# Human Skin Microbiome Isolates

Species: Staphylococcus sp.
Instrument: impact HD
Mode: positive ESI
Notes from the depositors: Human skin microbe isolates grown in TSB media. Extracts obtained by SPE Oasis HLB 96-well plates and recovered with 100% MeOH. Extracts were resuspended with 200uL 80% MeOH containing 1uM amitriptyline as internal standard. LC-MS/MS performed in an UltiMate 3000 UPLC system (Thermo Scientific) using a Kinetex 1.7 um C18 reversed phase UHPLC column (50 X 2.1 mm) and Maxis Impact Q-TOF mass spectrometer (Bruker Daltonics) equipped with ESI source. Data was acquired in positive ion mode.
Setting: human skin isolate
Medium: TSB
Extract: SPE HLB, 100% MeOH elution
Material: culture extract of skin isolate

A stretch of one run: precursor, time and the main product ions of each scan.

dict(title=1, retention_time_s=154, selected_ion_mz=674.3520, ms2=[(70.0315,4),(147.0527,13),(227.0858,5),(233.1122,15),(244.1137,100),(245.1169,13),(261.1090,7),(268.1517,5),(407.1858,4),(504.2413,15),(505.2445,5)])

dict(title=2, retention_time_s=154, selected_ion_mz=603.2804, ms2=[(70.0317,14),(130.0242,16),(147.0528,56),(171.0551,28),(183.1292,100),(184.1319,15),(211.1264,47),(212.1288,7),(219.0628,28),(247.0598,24),(260.1463,27),(344.1179,20),(357.2040,72),(358.2071,18)])

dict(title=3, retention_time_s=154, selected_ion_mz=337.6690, ms2=[(70.0317,28),(72.0478,14),(129.0765,7),(130.0245,30),(136.0510,23),(143.0939,75),(147.0529,59),(171.0914,10),(227.0862,21),(233.1123,51),(234.1152,7),(244.1140,100),(245.1174,14),(261.1086,15)])

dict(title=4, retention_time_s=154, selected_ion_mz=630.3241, ms2=[(129.0771,11),(147.0528,16),(171.0548,10),(183.1287,8),(197.1099,10),(217.1013,19),(240.1193,9),(244.1139,100),(245.1163,16),(312.1803,15),(318.1549,10),(391.1905,9),(411.2533,13),(630.3234,23)])

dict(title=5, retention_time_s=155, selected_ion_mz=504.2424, ms2=[(70.0317,44),(84.0491,29),(86.0656,37),(115.0596,30),(120.0545,29),(127.0605,58),(129.0767,100),(136.0511,29),(143.0575,30),(143.0945,28),(147.0526,27),(155.0594,54),(171.0554,71),(244.1147,50)])

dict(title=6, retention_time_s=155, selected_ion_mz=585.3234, ms2=[(70.0316,15),(101.0420,14),(115.0597,14),(148.0371,17),(169.1123,22),(197.1097,31),(198.1059,25),(226.1023,100),(325.1763,24),(339.1933,26),(371.1844,14),(486.2521,47),(487.2540,16),(585.3229,36)])

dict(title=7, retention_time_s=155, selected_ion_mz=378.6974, ms2=[(70.0316,25),(84.0496,31),(110.0436,79),(120.0540,20),(127.0610,21),(129.0764,80),(155.0591,25),(166.0397,39),(209.0744,18),(223.1384,21),(226.1015,21),(234.1082,23),(251.1354,40),(263.1248,100)])

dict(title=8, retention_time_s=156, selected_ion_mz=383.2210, ms2=[(70.0317,33),(84.0494,11),(86.0655,13),(110.0431,22),(116.0429,13),(120.0537,10),(127.0608,100),(128.0637,8),(129.0768,21),(136.0512,15),(155.0593,100),(156.0580,12),(215.1208,50),(272.1464,9)])

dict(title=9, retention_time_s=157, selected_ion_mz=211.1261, ms2=[(70.0317,37),(86.0655,26),(98.0304,22),(114.0642,12),(126.0535,4),(127.0603,4),(138.1034,44),(153.0429,16),(154.0509,100),(155.0556,7),(155.1315,15),(183.1290,25),(194.0977,5),(211.1262,42)])

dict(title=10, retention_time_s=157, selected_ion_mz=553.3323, ms2=[(70.0317,5),(130.0244,3),(147.0529,20),(169.1123,3),(183.1292,15),(211.1264,24),(212.1295,4),(227.0860,6),(244.1139,100),(245.1167,15),(310.2014,4),(343.1873,3),(553.3322,10)])

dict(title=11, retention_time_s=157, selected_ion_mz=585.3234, ms2=[(70.0316,24),(115.0593,22),(129.0767,30),(155.0590,24),(169.1124,26),(171.0550,39),(189.0674,22),(197.1098,36),(198.1068,22),(226.1020,100),(325.1770,21),(339.1934,26),(486.2511,41),(585.3229,29)])

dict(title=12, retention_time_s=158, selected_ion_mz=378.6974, ms2=[(70.0317,22),(84.0497,28),(110.0435,77),(120.0539,16),(129.0768,81),(166.0391,43),(209.0733,13),(223.1382,19),(226.1026,17),(234.1076,23),(235.1041,13),(251.1352,41),(263.1247,100),(264.1285,16)])

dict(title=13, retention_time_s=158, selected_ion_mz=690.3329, ms2=[(127.0611,34),(129.0765,39),(155.0582,36),(171.0550,58),(187.0872,27),(189.0674,54),(217.0645,100),(229.1020,38),(230.0979,27),(294.1326,28),(316.1390,54),(344.1369,28),(357.1685,25),(445.1879,37)])

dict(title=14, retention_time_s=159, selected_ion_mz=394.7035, ms2=[(84.0132,38),(86.0654,58),(102.0262,54),(112.0594,21),(132.0768,74),(157.0861,19),(197.1095,47),(241.1143,90),(243.1182,55),(258.1419,35),(269.1109,47),(286.1385,100),(371.2321,100),(372.2348,21)])

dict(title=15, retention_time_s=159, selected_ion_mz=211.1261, ms2=[(70.0316,33),(86.0656,22),(98.0305,25),(114.0648,14),(126.0524,4),(137.0464,7),(138.1031,49),(153.0425,14),(154.0509,100),(155.0561,6),(155.1312,15),(166.1001,4),(183.1291,29),(211.1266,41)])

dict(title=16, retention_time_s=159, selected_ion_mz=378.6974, ms2=[(70.0313,28),(84.0494,36),(110.0436,95),(120.0542,26),(129.0769,95),(166.0394,42),(223.1386,20),(226.1024,15),(234.1091,19),(235.1033,19),(244.1145,15),(251.1352,43),(263.1250,100),(264.1282,20)])

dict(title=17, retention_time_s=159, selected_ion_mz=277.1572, ms2=[(70.0318,16),(84.0128,18),(86.0656,8),(120.0542,100),(121.0575,7),(130.0242,11),(147.0527,7),(166.0644,27),(169.1122,11),(183.1288,19),(186.0717,6),(211.1264,18),(231.0959,7),(244.1133,8)])

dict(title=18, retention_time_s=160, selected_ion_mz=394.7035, ms2=[(84.0131,42),(86.0655,70),(102.0262,51),(112.0590,25),(132.0766,69),(197.1093,48),(227.0862,22),(241.1142,94),(243.1185,48),(258.1416,35),(269.1110,47),(286.1383,100),(371.2322,91),(372.2354,21)])

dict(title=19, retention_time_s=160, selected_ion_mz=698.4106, ms2=[(171.0918,10),(183.1293,41),(211.1267,51),(217.1012,67),(268.1519,24),(294.1692,23),(312.1810,100),(313.1841,18),(318.1552,43),(383.2216,18),(482.2934,22),(486.2514,10),(528.3002,48),(529.3024,16)])

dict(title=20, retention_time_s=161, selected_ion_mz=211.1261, ms2=[(70.0318,71),(72.0115,10),(86.0656,17),(98.0305,26),(114.0639,50),(138.1034,77),(153.0424,14),(154.0511,100),(155.0550,9),(155.1310,18),(166.1016,15),(183.1288,35),(194.0988,9),(211.1267,94)])

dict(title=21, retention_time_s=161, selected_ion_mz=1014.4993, ms2=[(245.0813,6),(358.1715,5),(549.2670,4),(582.3229,4),(613.2669,6),(646.3246,16),(647.3270,5),(726.3512,8),(882.4434,9),(883.4474,4),(950.4995,13),(951.5055,5),(997.4742,6),(1014.4995,100)])

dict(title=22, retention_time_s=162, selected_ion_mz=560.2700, ms2=[(70.0317,11),(120.0542,15),(141.0782,28),(142.0811,3),(169.0758,38),(170.0786,4),(217.1159,8),(245.0982,100),(246.1017,14),(298.1430,4),(316.1548,7),(392.1738,9),(560.2685,7)])

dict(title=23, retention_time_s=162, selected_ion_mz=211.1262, ms2=[(70.0320,85),(72.0110,27),(86.0657,10),(98.0302,26),(114.0643,61),(138.1034,75),(153.0439,10),(154.0510,69),(155.1313,14),(166.1016,21),(167.0387,11),(183.1288,40),(194.0985,14),(211.1258,100)])

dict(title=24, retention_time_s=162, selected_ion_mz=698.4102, ms2=[(70.0315,23),(129.0772,28),(155.0586,31),(171.0555,26),(183.1288,47),(211.1265,54),(217.1005,68),(226.1023,40),(268.1513,23),(312.1807,100),(318.1539,46),(482.2919,23),(486.2522,33),(528.2998,53)])

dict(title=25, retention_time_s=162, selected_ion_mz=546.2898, ms2=[(70.0318,11),(116.0435,12),(127.0609,5),(129.0768,5),(136.0510,15),(143.0941,13),(171.0920,7),(233.1125,100),(234.1159,16),(261.1093,47),(262.1118,10),(268.1507,5),(279.1213,18),(376.1785,16)])

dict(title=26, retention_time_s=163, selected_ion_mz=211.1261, ms2=[(70.0316,73),(72.0112,18),(86.0651,9),(98.0304,48),(114.0640,45),(127.0615,9),(138.1031,89),(153.0429,10),(154.0509,65),(155.1317,11),(166.0999,8),(183.1290,40),(194.0983,8),(211.1261,100)])

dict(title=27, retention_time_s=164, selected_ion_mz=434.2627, ms2=[(70.0314,15),(129.0767,25),(130.0247,14),(147.0525,40),(169.1121,11),(216.1168,17),(227.0858,13),(244.1138,100),(245.1162,14),(247.0958,15),(297.1799,11),(315.1928,13),(369.2418,13),(428.2803,14)])

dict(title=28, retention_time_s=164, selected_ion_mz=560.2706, ms2=[(70.0317,13),(120.0543,18),(129.0763,9),(141.0779,27),(155.0586,7),(169.0757,42),(171.0552,8),(217.1157,9),(245.0980,100),(246.1011,15),(298.1420,5),(316.1552,8),(392.1740,7),(560.2681,8)])

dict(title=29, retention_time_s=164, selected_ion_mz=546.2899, ms2=[(70.0316,38),(86.0290,17),(86.0650,20),(115.0592,18),(116.0431,17),(120.0539,20),(127.0610,21),(129.0770,35),(136.0510,22),(143.0938,22),(155.0588,25),(171.0549,29),(233.1125,100),(261.1098,40)])

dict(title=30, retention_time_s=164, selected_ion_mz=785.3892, ms2=[(70.0320,53),(115.0600,47),(127.0610,68),(129.0768,67),(155.0592,100),(171.0553,99),(189.0669,86),(226.1027,49),(229.0842,56),(244.1144,39),(268.1170,48),(417.2107,61),(710.3544,41),(785.3917,84)])

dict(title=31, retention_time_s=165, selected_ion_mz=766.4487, ms2=[(129.0768,53),(169.1123,25),(197.1097,26),(268.1521,18),(399.2538,40),(400.2567,9),(439.2244,9),(465.2407,11),(536.3157,10),(564.3123,24),(565.3148,8),(635.3511,16),(764.4330,14),(766.4482,100)])

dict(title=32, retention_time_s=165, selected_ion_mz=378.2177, ms2=[(70.0316,28),(120.0543,95),(127.0607,20),(129.0766,30),(147.0896,26),(155.0586,69),(183.1293,37),(226.1377,22),(240.1552,14),(244.1500,100),(245.1535,17),(252.1198,17),(337.2142,30),(365.2101,17)])

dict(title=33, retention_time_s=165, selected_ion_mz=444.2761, ms2=[(70.0317,23),(86.0655,51),(89.0398,38),(110.0426,34),(120.0543,27),(127.0609,22),(129.0768,43),(132.0770,22),(143.0943,18),(155.0586,25),(166.0294,43),(172.0887,18),(183.0559,57),(200.0842,100)])

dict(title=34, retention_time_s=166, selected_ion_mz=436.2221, ms2=[(70.0314,20),(84.0494,19),(110.0435,40),(120.0540,16),(129.0768,100),(176.0975,13),(226.1019,15),(240.1181,11),(244.1142,22),(263.1250,73),(264.1284,13),(302.1383,36),(311.1601,12),(434.2155,10)])

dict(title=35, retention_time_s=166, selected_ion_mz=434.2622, ms2=[(70.0317,24),(84.0497,17),(110.0435,50),(120.0542,19),(129.0768,94),(166.0390,10),(169.0754,12),(217.1169,10),(226.1016,14),(244.1140,16),(251.1353,14),(263.1248,100),(264.1279,20),(302.1388,24)])

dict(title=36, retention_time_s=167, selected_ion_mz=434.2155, ms2=[(70.0317,23),(84.0495,16),(110.0435,58),(120.0546,17),(129.0768,69),(176.0977,14),(226.1017,14),(244.1134,9),(251.1356,12),(263.1248,100),(264.1281,19),(337.1409,10),(355.1524,10),(434.2141,12)])

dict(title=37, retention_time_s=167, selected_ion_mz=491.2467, ms2=[(70.0316,22),(72.0481,6),(86.0660,6),(120.0544,8),(129.0774,7),(166.0647,7),(181.0766,6),(183.1290,10),(201.1050,24),(209.0742,6),(211.1257,6),(229.1018,6),(263.1249,100),(264.1283,22)])

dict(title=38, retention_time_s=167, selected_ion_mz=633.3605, ms2=[(70.0315,14),(86.0654,12),(129.0764,14),(130.0241,14),(136.0512,20),(147.0531,56),(171.0558,12),(183.1292,100),(184.1330,12),(211.1266,57),(249.1450,20),(260.1462,32),(357.2044,92),(358.2070,23)])

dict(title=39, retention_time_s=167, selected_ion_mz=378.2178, ms2=[(70.0317,26),(84.0500,14),(120.0546,100),(127.0610,14),(129.0767,30),(147.0895,19),(155.0590,52),(183.1294,33),(226.1377,15),(244.1504,78),(245.1543,15),(304.6794,13),(337.2127,29),(365.2090,16)])

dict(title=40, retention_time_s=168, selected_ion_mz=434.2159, ms2=[(70.0317,25),(84.0495,15),(110.0436,56),(120.0544,17),(129.0769,61),(166.0390,13),(176.0981,14),(207.1318,10),(226.1019,14),(251.1353,16),(263.1249,100),(264.1283,20),(355.1521,11),(434.2167,12)])

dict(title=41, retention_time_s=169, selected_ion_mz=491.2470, ms2=[(70.0317,61),(86.0652,25),(116.0433,38),(120.0541,25),(129.0768,26),(136.0512,73),(183.1291,75),(211.1259,65),(233.1124,75),(245.1130,41),(261.1091,36),(263.1251,100),(264.1274,21),(279.1203,28)])

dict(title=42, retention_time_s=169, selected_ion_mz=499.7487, ms2=[(86.0653,13),(120.0539,11),(129.0767,48),(133.0359,100),(153.0795,9),(157.0743,13),(201.0869,22),(222.1067,9),(229.0843,34),(240.1187,26),(342.1752,11),(351.1579,13),(369.1686,24),(466.2249,12)])

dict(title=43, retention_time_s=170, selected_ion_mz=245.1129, ms2=[(70.0314,17),(98.0300,8),(103.0252,9),(120.0541,62),(125.0453,3),(148.0521,5),(153.0430,12),(154.0508,100),(155.0538,4),(172.0909,23),(217.1162,8),(245.1124,9)])

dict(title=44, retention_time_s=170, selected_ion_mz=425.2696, ms2=[(70.0315,34),(86.0655,16),(116.0436,23),(155.0587,20),(169.1119,94),(170.1153,13),(183.1291,89),(184.1318,13),(197.1096,46),(211.1262,100),(212.1296,13),(215.1220,19),(217.1162,14),(310.2008,16)])

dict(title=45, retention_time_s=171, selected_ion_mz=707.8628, ms2=[(143.0940,37),(147.0529,38),(155.0591,20),(171.0553,21),(189.0672,21),(233.1125,100),(261.1093,37),(279.1217,21),(357.2058,17),(492.7460,22),(493.2462,19),(622.8066,57),(623.3098,52),(623.8080,25)])

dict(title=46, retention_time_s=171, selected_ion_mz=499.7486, ms2=[(70.0315,44),(86.0651,95),(110.0444,33),(120.0539,52),(129.0768,100),(133.0358,76),(143.0937,45),(155.0582,35),(171.0559,47),(183.1281,39),(189.0675,52),(447.6998,64),(467.2229,40),(498.2245,51)])

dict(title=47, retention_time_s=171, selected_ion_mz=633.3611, ms2=[(86.0653,24),(183.1292,94),(211.1266,100),(212.1291,16),(242.1344,22),(247.0930,18),(292.1170,73),(293.1021,64),(310.1287,52),(339.1929,53),(452.2818,21),(520.2736,45),(521.2756,16),(633.3602,68)])

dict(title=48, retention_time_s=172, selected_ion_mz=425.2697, ms2=[(70.0317,45),(86.0652,23),(110.0440,17),(116.0437,33),(120.0544,37),(129.0759,22),(155.0594,33),(169.1127,98),(183.1291,100),(197.1098,57),(211.1264,96),(215.1228,17),(217.1165,17),(310.2008,15)])

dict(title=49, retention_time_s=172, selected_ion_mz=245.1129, ms2=[(70.0319,20),(98.0306,13),(103.0257,11),(120.0541,63),(121.0600,7),(126.0531,7),(148.0528,5),(153.0424,9),(154.0508,100),(155.0511,5),(159.0688,11),(172.0917,22),(188.0500,7),(245.1110,8)])

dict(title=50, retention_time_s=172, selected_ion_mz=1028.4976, ms2=[(212.0856,33),(309.1451,12),(394.2398,9),(422.2339,27),(502.2478,100),(503.2503,22),(624.3006,9),(713.3484,89),(714.3513,31),(715.3527,9),(737.3856,22),(738.3893,10),(794.4066,9),(1028.4949,78)])

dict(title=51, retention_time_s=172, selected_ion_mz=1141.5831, ms2=[(155.0592,12),(171.0555,17),(189.0670,15),(229.1391,33),(244.1133,17),(314.1587,12),(357.1692,11),(414.1935,14),(444.2400,43),(585.2500,16),(698.3388,47),(699.3364,14),(1137.5699,15),(1141.5784,100)])

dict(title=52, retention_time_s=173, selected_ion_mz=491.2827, ms2=[(70.0316,18),(116.0436,4),(129.0767,4),(136.0510,50),(137.0544,5),(147.0531,3),(183.1291,4),(229.1382,100),(230.1413,17),(235.1282,16),(244.1142,5)])

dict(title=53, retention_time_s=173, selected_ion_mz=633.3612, ms2=[(70.0316,19),(86.0657,28),(183.1290,99),(189.0677,21),(211.1266,100),(242.1339,24),(247.0937,18),(292.1167,74),(293.1020,68),(310.1286,56),(339.1935,55),(452.2819,21),(520.2737,46),(633.3604,63)])

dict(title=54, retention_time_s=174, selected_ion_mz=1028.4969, ms2=[(127.0612,19),(155.0582,34),(171.0545,34),(189.0671,35),(212.0852,34),(229.1392,21),(244.1157,19),(414.1918,43),(422.2321,28),(502.2470,100),(503.2503,24),(713.3483,74),(714.3494,25),(1028.4937,58)])

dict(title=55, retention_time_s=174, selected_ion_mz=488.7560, ms2=[(70.0317,7),(136.0510,19),(229.1383,100),(230.1416,9),(235.1282,14),(244.1137,7),(245.1133,10)])

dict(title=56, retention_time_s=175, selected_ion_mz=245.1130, ms2=[(70.0317,17),(98.0308,24),(103.0257,12),(111.9990,3),(120.0543,85),(121.0571,6),(126.0531,4),(137.0466,4),(153.0430,14),(154.0508,100),(155.0541,6),(172.0910,17),(217.1165,6),(245.1132,8)])

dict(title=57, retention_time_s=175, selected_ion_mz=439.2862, ms2=[(70.0316,17),(86.0657,8),(98.0306,7),(126.0289,9),(129.0763,4),(169.1118,4),(183.1291,21),(195.0940,5),(211.1263,14),(229.1383,100),(230.1415,16),(263.1244,3),(326.1967,63),(327.2000,15)])

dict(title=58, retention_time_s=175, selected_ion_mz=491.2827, ms2=[(70.0315,34),(84.0495,16),(116.0437,30),(120.0542,37),(129.0766,34),(136.0509,53),(169.1125,17),(217.1164,17),(226.1382,15),(229.1381,84),(230.1412,16),(244.1133,16),(245.1126,100),(246.1159,16)])

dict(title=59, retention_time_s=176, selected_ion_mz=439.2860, ms2=[(70.0316,26),(86.0654,10),(98.0309,9),(126.0291,8),(129.0769,5),(169.1121,5),(183.1293,21),(195.0934,5),(197.1092,4),(211.1259,12),(229.1383,100),(230.1416,16),(326.1971,61),(327.1999,14)])

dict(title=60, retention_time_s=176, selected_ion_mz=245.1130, ms2=[(70.0315,15),(98.0308,26),(103.0256,9),(111.9989,4),(120.0544,84),(121.0572,4),(126.0525,4),(137.0470,4),(153.0431,13),(154.0508,100),(155.0547,5),(172.0915,18),(217.1172,6),(245.1131,8)])

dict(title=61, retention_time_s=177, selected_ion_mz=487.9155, ms2=[(70.0315,31),(84.0494,30),(116.0435,100),(120.0542,22),(129.0769,49),(136.0507,27),(169.1122,49),(197.1095,17),(217.1163,19),(226.1382,42),(227.0861,48),(240.1188,18),(245.1130,25),(389.1782,22)])

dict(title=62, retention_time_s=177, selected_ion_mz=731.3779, ms2=[(84.0494,26),(116.0439,40),(129.0765,50),(155.0586,25),(169.1126,28),(171.0552,38),(189.0676,30),(226.1376,34),(227.0873,65),(240.1185,25),(389.1782,36),(673.8438,26),(674.3461,26),(731.3768,100)])

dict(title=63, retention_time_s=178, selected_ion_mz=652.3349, ms2=[(70.0315,9),(136.0510,19),(183.1290,25),(211.1264,36),(212.1299,5),(233.1122,14),(261.1092,10),(279.1210,100),(280.1246,18),(356.1886,4),(374.1982,13),(442.1915,12),(539.2476,5),(652.3345,17)])

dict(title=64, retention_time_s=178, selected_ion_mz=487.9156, ms2=[(70.0316,31),(84.0494,27),(116.0435,100),(120.0537,24),(129.0767,61),(136.0511,32),(169.1120,49),(197.1092,18),(226.1389,45),(227.0862,47),(245.1125,17),(263.1246,27),(389.1776,23),(389.2095,20)])

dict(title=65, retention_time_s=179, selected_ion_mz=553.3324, ms2=[(70.0317,8),(86.0653,6),(110.0435,4),(120.0543,4),(126.0293,5),(129.0767,5),(155.0954,5),(195.0938,4),(200.1208,28),(228.1176,6),(229.1383,89),(230.1406,11),(326.1967,100),(327.1999,23)])

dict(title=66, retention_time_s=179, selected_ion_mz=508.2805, ms2=[(70.0317,28),(120.0544,27),(136.0511,90),(147.0895,20),(155.0590,43),(183.1294,40),(217.1162,78),(233.1127,39),(244.1504,100),(245.1133,31),(252.1198,28),(261.1089,34),(337.2140,80),(365.2103,53)])

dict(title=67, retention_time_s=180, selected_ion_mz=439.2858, ms2=[(70.0315,21),(86.0656,15),(98.0306,7),(116.0439,14),(126.0290,8),(183.1291,100),(184.1327,16),(211.1264,86),(212.1295,14),(229.1383,80),(230.1419,12),(324.2168,8),(326.1971,39),(327.1992,11)])

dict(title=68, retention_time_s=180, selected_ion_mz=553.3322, ms2=[(70.0320,7),(86.0656,6),(120.0542,5),(129.0769,6),(155.0954,4),(183.0916,5),(183.1297,4),(195.0944,5),(200.1211,26),(228.1173,7),(229.1385,89),(230.1413,12),(326.1972,100),(327.2001,23)])

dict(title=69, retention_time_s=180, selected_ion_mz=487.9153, ms2=[(70.0317,36),(84.0493,37),(116.0433,100),(120.0546,31),(129.0771,57),(136.0510,34),(169.1124,42),(197.1096,16),(217.1158,23),(226.1386,42),(227.0866,47),(240.1181,16),(263.1246,21),(389.1793,18)])

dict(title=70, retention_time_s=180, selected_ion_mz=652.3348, ms2=[(70.0314,76),(86.0650,55),(120.0544,83),(127.0611,44),(129.0768,64),(136.0508,96),(143.0576,40),(155.0592,87),(171.0556,96),(183.1290,75),(189.0675,38),(211.1261,78),(233.1132,40),(279.1209,100)])

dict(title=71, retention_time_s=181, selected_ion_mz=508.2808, ms2=[(70.0316,34),(120.0543,28),(136.0510,100),(155.0589,42),(183.1291,43),(217.1163,69),(229.1382,82),(233.1123,36),(244.1502,95),(245.1130,30),(252.1202,28),(261.1089,31),(337.2136,77),(365.2098,48)])

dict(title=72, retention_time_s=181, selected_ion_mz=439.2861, ms2=[(70.0317,18),(86.0654,12),(98.0306,4),(116.0437,16),(126.0292,4),(183.1293,100),(184.1323,15),(211.1263,79),(212.1295,12),(229.1380,39),(230.1414,6),(324.2174,8),(326.1970,13),(439.2855,4)])

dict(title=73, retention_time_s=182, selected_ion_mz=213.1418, ms2=[(70.0312,21),(72.0097,10),(72.0476,32),(84.0494,15),(86.0652,21),(98.0310,24),(100.0459,11),(113.0060,16),(114.0632,26),(138.1042,16),(140.1187,100),(154.0508,26),(168.1178,28),(211.1268,16)])

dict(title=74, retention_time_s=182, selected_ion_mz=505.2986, ms2=[(70.0316,34),(120.0543,20),(136.0512,93),(147.0892,15),(155.0589,49),(183.1294,41),(217.1166,38),(229.1384,100),(230.1414,18),(233.1124,17),(244.1504,47),(252.1200,20),(337.2138,45),(365.2102,21)])

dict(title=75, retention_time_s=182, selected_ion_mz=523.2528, ms2=[(70.0317,38),(116.0436,28),(120.0545,62),(129.0768,18),(136.0510,100),(155.0593,25),(183.1291,21),(211.1263,16),(215.1207,23),(217.1160,89),(233.1121,65),(245.1132,41),(261.1092,55),(263.1253,42)])

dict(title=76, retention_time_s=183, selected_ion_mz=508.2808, ms2=[(70.0316,19),(120.0539,11),(136.0511,49),(155.0590,17),(183.1291,18),(217.1166,25),(229.1383,100),(230.1416,20),(233.1132,11),(244.1504,29),(249.1447,13),(261.1099,11),(337.2139,24),(365.2094,14)])

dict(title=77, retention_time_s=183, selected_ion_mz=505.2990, ms2=[(70.0316,36),(86.0653,17),(120.0541,26),(129.0768,21),(136.0511,83),(155.0588,49),(183.1291,37),(217.1164,30),(229.1384,100),(230.1417,19),(244.1505,36),(252.1204,17),(337.2141,34),(365.2101,17)])

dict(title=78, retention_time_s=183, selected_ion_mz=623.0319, ms2=[(263.1255,8),(331.9445,13),(351.9526,8),(393.9632,23),(413.9708,14),(415.9658,13),(455.9822,20),(457.9792,7),(475.9897,21),(477.9854,38),(540.0037,100),(541.0077,9),(558.0145,32),(623.0314,86)])

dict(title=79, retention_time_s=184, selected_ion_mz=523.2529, ms2=[(70.0319,42),(86.0649,23),(110.0430,24),(116.0433,31),(120.0542,67),(129.0772,38),(136.0509,100),(155.0588,34),(183.1289,29),(217.1166,83),(233.1129,52),(245.1131,39),(261.1081,48),(263.1261,33)])

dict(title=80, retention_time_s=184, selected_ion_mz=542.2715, ms2=[(70.0316,24),(84.0493,13),(120.0542,14),(129.0769,18),(136.0508,18),(166.0643,11),(169.1122,36),(197.1099,16),(217.1161,12),(226.1386,17),(263.1251,100),(264.1280,19),(326.1612,12),(405.1745,12)])

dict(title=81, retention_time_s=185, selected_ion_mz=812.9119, ms2=[(70.0319,9),(129.0766,9),(166.0647,15),(263.1249,100),(264.1281,17),(326.1616,12),(341.1729,8),(405.1732,11),(588.3026,9),(649.3024,9),(681.8424,13),(682.3427,11),(781.4098,8),(812.9111,85)])

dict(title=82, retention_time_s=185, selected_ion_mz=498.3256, ms2=[(70.0317,8),(86.0652,9),(120.0541,6),(127.0607,51),(128.0644,5),(129.0766,5),(136.0513,7),(155.0587,100),(156.0607,11),(183.1291,11),(240.1549,18),(268.1519,24),(339.2293,7),(367.2238,5)])

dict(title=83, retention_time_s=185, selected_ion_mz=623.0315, ms2=[(136.0504,7),(289.9313,7),(331.9441,11),(351.9509,8),(393.9636,22),(413.9712,13),(415.9659,13),(455.9831,21),(475.9898,21),(477.9855,36),(540.0041,100),(541.0062,8),(558.0151,29),(623.0319,88)])

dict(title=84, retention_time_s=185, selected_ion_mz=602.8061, ms2=[(70.0316,32),(116.0437,54),(120.0538,37),(129.0771,34),(136.0509,100),(159.0903,49),(169.1121,28),(183.1291,29),(217.1167,44),(226.1389,39),(227.0863,60),(244.1496,30),(245.1130,33),(263.1249,54)])

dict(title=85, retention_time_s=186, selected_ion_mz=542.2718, ms2=[(70.0316,26),(84.0497,14),(120.0542,14),(129.0770,21),(136.0510,21),(166.0646,11),(169.1122,37),(197.1098,18),(217.1168,11),(226.1391,19),(263.1252,100),(264.1294,20),(326.1595,12),(405.1736,11)])

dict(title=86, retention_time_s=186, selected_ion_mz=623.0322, ms2=[(289.9303,7),(331.9441,12),(351.9518,8),(393.9637,21),(413.9712,14),(415.9668,14),(455.9828,19),(457.9783,6),(475.9884,21),(477.9858,38),(540.0038,100),(541.0068,9),(558.0147,30),(623.0317,87)])

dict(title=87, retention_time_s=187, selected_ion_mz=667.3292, ms2=[(70.0316,30),(116.0436,70),(167.0607,23),(185.0724,46),(217.1165,86),(226.1019,30),(226.1386,55),(227.0859,100),(233.0790,60),(245.1124,58),(261.0761,26),(326.1616,23),(389.2114,25),(537.2836,26)])

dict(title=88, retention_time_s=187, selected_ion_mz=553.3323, ms2=[(70.0316,17),(86.0655,11),(120.0543,15),(129.0768,17),(136.0508,17),(183.1298,14),(200.0854,14),(200.1208,33),(229.1384,100),(230.1420,15),(263.1244,36),(326.1972,100),(327.1984,20),(360.1834,25)])

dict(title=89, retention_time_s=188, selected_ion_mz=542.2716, ms2=[(70.0316,29),(84.0496,13),(120.0540,18),(129.0767,21),(136.0513,23),(169.1124,31),(197.1100,20),(217.1163,15),(226.1390,21),(263.1251,100),(264.1279,19),(326.1599,12),(341.1721,10),(405.1729,12)])

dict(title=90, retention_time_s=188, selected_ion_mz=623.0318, ms2=[(289.9301,7),(331.9442,12),(351.9512,9),(393.9636,24),(413.9700,15),(415.9663,13),(455.9825,19),(457.9782,6),(475.9897,22),(477.9853,40),(540.0040,100),(541.0057,10),(558.0148,32),(623.0318,93)])

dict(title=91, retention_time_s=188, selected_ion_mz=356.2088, ms2=[(70.0315,8),(84.0135,34),(84.0498,16),(86.0654,100),(110.0428,27),(120.0540,19),(129.0409,40),(129.0779,20),(130.0376,12),(132.0763,35),(136.0519,8),(197.1091,94),(198.1123,10),(240.1316,9)])
